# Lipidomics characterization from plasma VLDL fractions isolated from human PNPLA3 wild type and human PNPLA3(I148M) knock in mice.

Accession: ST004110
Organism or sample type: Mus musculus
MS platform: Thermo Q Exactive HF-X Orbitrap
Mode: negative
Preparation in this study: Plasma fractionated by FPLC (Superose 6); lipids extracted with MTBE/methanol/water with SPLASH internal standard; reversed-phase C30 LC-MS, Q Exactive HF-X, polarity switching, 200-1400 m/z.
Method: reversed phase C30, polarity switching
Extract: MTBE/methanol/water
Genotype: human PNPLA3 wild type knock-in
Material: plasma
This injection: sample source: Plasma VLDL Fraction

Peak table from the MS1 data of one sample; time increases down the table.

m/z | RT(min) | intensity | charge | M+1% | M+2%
231.0485 | 17.70 | 5.7e4 | - | - | -
203.0601 | 17.70 | 5.0e4 | - | - | -
273.1205 | 17.71 | 7.7e4 | - | - | -
511.4736 | 17.73 | 1.3e5 | - | - | -
315.0820 | 17.74 | 8.7e4 | - | - | -
455.1517 | 17.74 | 7.9e4 | - | - | -
482.9572 | 17.74 | 6.6e4 | - | - | -
288.9364 | 17.74 | 6.5e4 | - | - | -
550.8803 | 17.76 | 9.2e4 | - | - | -
208.0493 | 17.76 | 8.8e4 | - | - | -
266.9102 | 17.76 | 7.5e4 | - | - | -
498.7847 | 17.77 | 1.9e5 | - | - | -
610.8429 | 17.77 | 4.9e4 | - | - | -
362.9415 | 17.79 | 1.0e5 | - | - | -
554.8739 | 17.79 | 9.8e4 | - | - | -
209.9264 | 17.79 | 7.2e4 | - | - | -
247.9840 | 17.79 | 6.1e4 | - | - | -
736.5857 | 17.80 | 7.9e4 | - | - | -
582.8816 | 17.80 | 7.2e4 | - | - | -
224.9023 | 17.82 | 1.1e5 | - | - | -
337.9065 | 17.82 | 9.0e4 | - | - | -
202.9179 | 17.83 | 1.3e5 | - | - | -
414.1247 | 17.83 | 1.1e5 | - | - | -
537.5258 | 17.83 | 9.4e4 | - | - | -
248.8267 | 17.83 | 9.3e4 | - | - | -
264.9343 | 17.83 | 8.6e4 | - | - | -
590.8976 | 17.85 | 7.0e4 | - | - | -
652.8298 | 17.85 | 6.3e4 | - | - | -
249.0100 | 17.86 | 1.6e5 | - | - | -
301.1152 | 17.86 | 9.4e4 | - | - | -
399.9600 | 17.86 | 8.0e4 | - | - | -
845.6760 | 17.88 | 1.6e5 | 1 | 79 | -
385.9393 | 17.88 | 7.3e4 | - | - | -
762.6028 | 17.89 | 1.1e5 | - | - | -
292.0906 | 17.89 | 7.0e4 | - | - | -
239.9027 | 17.89 | 6.9e4 | - | - | -
249.2141 | 17.91 | 1.0e5 | - | - | -
427.1565 | 17.91 | 6.8e4 | - | - | -
793.6286 | 17.91 | 5.9e4 | - | - | -
224.9002 | 17.92 | 1.5e5 | - | - | -
